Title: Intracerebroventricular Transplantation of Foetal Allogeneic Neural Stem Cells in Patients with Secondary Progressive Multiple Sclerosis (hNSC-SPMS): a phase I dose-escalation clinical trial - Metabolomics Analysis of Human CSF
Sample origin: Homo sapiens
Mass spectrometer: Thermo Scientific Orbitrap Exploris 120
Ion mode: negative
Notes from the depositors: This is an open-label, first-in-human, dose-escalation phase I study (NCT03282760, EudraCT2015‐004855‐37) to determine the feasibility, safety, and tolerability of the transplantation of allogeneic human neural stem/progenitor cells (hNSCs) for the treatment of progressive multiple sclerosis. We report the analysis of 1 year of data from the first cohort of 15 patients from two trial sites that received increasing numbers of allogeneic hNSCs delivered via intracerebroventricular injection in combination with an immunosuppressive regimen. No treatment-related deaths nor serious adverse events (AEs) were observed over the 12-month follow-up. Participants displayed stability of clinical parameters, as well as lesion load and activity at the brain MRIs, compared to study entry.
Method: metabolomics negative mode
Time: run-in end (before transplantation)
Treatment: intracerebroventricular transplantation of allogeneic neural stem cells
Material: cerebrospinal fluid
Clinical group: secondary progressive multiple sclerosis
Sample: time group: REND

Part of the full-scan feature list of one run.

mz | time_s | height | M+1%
803.5633 | 178 | 1.3e5 | -
357.0139 | 178 | 1.0e5 | -
851.4927 | 178 | 9.5e4 | -
655.1414 | 178 | 9.4e4 | -
876.5060 | 178 | 9.2e4 | -
291.2001 | 178 | 8.9e4 | -
926.5218 | 178 | 7.6e4 | -
367.2693 | 178 | 7.1e4 | -
850.5602 | 178 | 7.1e4 | -
817.1583 | 178 | 6.9e4 | -
110.9759 | 178 | 6.7e4 | -
834.1906 | 178 | 6.6e4 | -
801.1080 | 178 | 7.0e5 | 75
89.0244 | 178 | 5.3e5 | -
818.5915 | 178 | 2.4e5 | 50
874.4903 | 178 | 1.8e5 | -
277.1843 | 178 | 1.4e5 | -
956.1213 | 178 | 1.1e5 | -
871.1651 | 178 | 9.4e4 | -
157.1234 | 178 | 8.2e4 | -
372.2940 | 178 | 7.9e4 | -
773.1848 | 178 | 7.8e4 | -
432.0324 | 178 | 7.6e4 | -
99.9257 | 178 | 4.7e5 | -
423.0741 | 178 | 2.5e5 | -
214.8593 | 178 | 2.0e5 | -
774.2050 | 178 | 1.4e5 | -
93.0205 | 178 | 1.4e5 | -
840.5756 | 178 | 1.3e5 | -
641.1255 | 178 | 8.9e4 | -
842.5907 | 178 | 7.8e4 | -
725.1428 | 179 | 5.3e5 | -
726.1784 | 179 | 3.3e5 | 50
125.9003 | 179 | 1.6e5 | -
771.1884 | 179 | 1.4e5 | -
463.0956 | 179 | 1.3e5 | -
775.2031 | 179 | 1.2e5 | -
873.1425 | 179 | 1.1e5 | -
587.1062 | 179 | 7.1e4 | -
185.0747 | 179 | 6.9e4 | -
589.1034 | 179 | 6.7e4 | -
599.1321 | 179 | 6.5e4 | -
445.0847 | 179 | 4.0e5 | 38
598.1165 | 179 | 2.0e5 | -
688.1683 | 179 | 1.5e5 | 44
733.1544 | 179 | 1.3e5 | -
448.0642 | 179 | 1.0e5 | -
598.1317 | 179 | 9.0e4 | -
387.0972 | 179 | 8.7e4 | -
653.0890 | 179 | 7.1e4 | -
449.0608 | 179 | 6.3e4 | -
371.0659 | 179 | 1.0e6 | 25
723.1253 | 179 | 4.9e5 | 63
722.1285 | 179 | 4.2e5 | -
748.1463 | 179 | 2.6e5 | -
731.1565 | 179 | 2.4e5 | -
750.1446 | 179 | 1.7e5 | -
300.0259 | 179 | 1.0e5 | -
519.1037 | 179 | 9.6e4 | -
301.0234 | 179 | 7.4e4 | -
128.0354 | 179 | 5.9e4 | -
727.1418 | 179 | 5.8e4 | -
415.3066 | 179 | 9.1e5 | 26
209.0127 | 179 | 3.0e5 | -
401.2908 | 179 | 3.0e5 | -
241.0390 | 179 | 1.5e5 | -
431.0691 | 179 | 1.2e5 | -
809.1621 | 179 | 7.6e4 | -
391.2621 | 180 | 2.6e5 | 30
166.9937 | 180 | 2.1e5 | -
793.5793 | 180 | 1.1e5 | -
841.5791 | 180 | 9.1e4 | -
877.5085 | 180 | 6.6e4 | -
116.9518 | 180 | 6.5e4 | -
267.2330 | 180 | 4.0e5 | 20
871.1431 | 180 | 6.4e4 | -
366.2686 | 180 | 5.9e5 | -
870.1658 | 180 | 1.0e5 | -
402.2945 | 180 | 9.7e4 | -
576.1065 | 180 | 9.2e4 | -
159.0663 | 180 | 8.2e4 | -
351.2028 | 181 | 1.8e5 | -
403.3250 | 181 | 1.2e5 | -
126.9359 | 181 | 9.3e4 | -
631.0784 | 181 | 8.6e4 | -
794.5479 | 181 | 6.5e4 | -
403.3065 | 181 | 5.4e5 | 29
379.2622 | 181 | 3.2e5 | -
149.0096 | 181 | 2.9e5 | -
795.1471 | 181 | 1.5e5 | 59
418.3441 | 181 | 1.0e5 | -
884.1124 | 181 | 9.9e4 | -
299.0808 | 181 | 9.5e4 | -
926.5228 | 181 | 8.0e4 | -
857.0926 | 181 | 3.7e5 | 84
580.0711 | 181 | 6.7e4 | -
146.0347 | 181 | 6.3e4 | -
709.0742 | 181 | 7.0e4 | -
495.0487 | 182 | 1.2e5 | -
509.0645 | 182 | 7.7e5 | 30
567.0880 | 182 | 7.5e5 | 46
725.1258 | 182 | 3.9e5 | -
673.1518 | 182 | 3.3e5 | -
304.9643 | 182 | 3.1e5 | -
701.1647 | 182 | 2.5e5 | -
603.0859 | 182 | 2.2e5 | -
639.1286 | 182 | 2.0e5 | -
699.1484 | 182 | 1.9e5 | -
599.0607 | 182 | 1.9e5 | -
703.1634 | 182 | 1.6e5 | -
715.1436 | 182 | 1.4e5 | -
135.0425 | 182 | 8.6e4 | -
539.0933 | 182 | 6.1e5 | 38
727.0747 | 182 | 5.0e5 | 47
672.1549 | 182 | 4.4e5 | -
745.1175 | 182 | 2.2e5 | -
702.1648 | 182 | 2.0e5 | -
746.1179 | 182 | 1.7e5 | -
453.0370 | 182 | 1.4e5 | -
437.0250 | 182 | 1.4e5 | -
727.1240 | 182 | 1.4e5 | -
700.1458 | 182 | 1.4e5 | -
241.0721 | 182 | 1.3e5 | -
100.9259 | 182 | 1.0e5 | -
372.1203 | 182 | 8.7e4 | -
113.9890 | 182 | 7.4e4 | -
724.1082 | 183 | 1.0e6 | -
726.1055 | 183 | 5.3e5 | -
747.1158 | 183 | 1.8e5 | 55
806.0674 | 183 | 1.4e5 | -
655.0681 | 183 | 1.2e5 | -
807.0663 | 183 | 1.2e5 | -
136.8631 | 183 | 1.8e5 | -
728.1035 | 183 | 9.8e4 | -
821.1163 | 184 | 3.4e5 | 79
838.1612 | 184 | 2.7e5 | 75
661.1256 | 184 | 2.7e5 | -
663.1228 | 184 | 1.7e5 | -
759.1704 | 184 | 1.6e5 | 65
653.0879 | 184 | 1.4e5 | -
876.5061 | 184 | 1.0e5 | -
524.1348 | 184 | 7.0e4 | -
811.1424 | 184 | 1.2e6 | 58
806.1345 | 184 | 8.8e5 | 61
65.0145 | 184 | 7.4e5 | -
707.0768 | 184 | 3.1e5 | 66
775.1655 | 184 | 1.6e5 | -
372.2939 | 184 | 1.6e5 | -
917.0598 | 184 | 1.4e5 | 60
893.1006 | 184 | 1.4e5 | -
830.5916 | 184 | 1.3e5 | -
787.1456 | 184 | 1.3e5 | -
779.5637 | 184 | 7.8e4 | -
795.1474 | 184 | 6.0e5 | 77
579.0702 | 184 | 3.1e5 | 55
882.0832 | 184 | 1.9e5 | 68
881.0828 | 184 | 1.8e5 | -
894.1019 | 184 | 1.3e5 | 67
535.1530 | 184 | 9.7e4 | -
920.0579 | 184 | 8.6e4 | -
875.4934 | 184 | 8.4e4 | -
823.1664 | 184 | 8.0e4 | -
826.5600 | 184 | 7.0e4 | -
793.5351 | 184 | 6.8e4 | -
734.0953 | 184 | 5.9e4 | -
725.1050 | 184 | 1.1e6 | -
824.1643 | 184 | 9.3e4 | -
710.0743 | 184 | 8.5e4 | -
163.0397 | 184 | 7.4e4 | -
173.0455 | 184 | 6.7e4 | -
669.1206 | 185 | 1.3e6 | 58
727.1031 | 185 | 3.6e5 | -
750.1266 | 185 | 2.7e5 | 73
107.9233 | 185 | 9.1e4 | -
465.1442 | 185 | 8.7e4 | -
831.5947 | 185 | 7.0e4 | -
799.1430 | 185 | 1.8e5 | -
431.0327 | 185 | 1.8e5 | -
129.0557 | 185 | 1.3e5 | -
778.5603 | 185 | 1.2e5 | -
221.1214 | 185 | 5.6e5 | -
141.0169 | 185 | 5.4e5 | -
68.9958 | 185 | 3.7e5 | -
375.0246 | 185 | 6.9e4 | -
717.5269 | 185 | 5.9e4 | -
524.1117 | 185 | 2.2e5 | 40
103.0401 | 185 | 1.3e5 | -
742.5393 | 185 | 9.3e4 | -
864.5758 | 185 | 8.5e4 | -
241.2173 | 185 | 8.4e4 | -
867.1865 | 185 | 8.0e4 | -
242.0561 | 185 | 6.9e4 | -
307.1946 | 185 | 6.2e4 | -
349.0551 | 185 | 5.9e4 | -
445.1392 | 186 | 4.8e5 | -
523.0621 | 186 | 2.1e5 | -
449.2945 | 186 | 1.6e5 | -
253.2173 | 186 | 1.5e5 | -
485.2711 | 186 | 1.3e5 | -
314.0824 | 186 | 1.2e5 | -
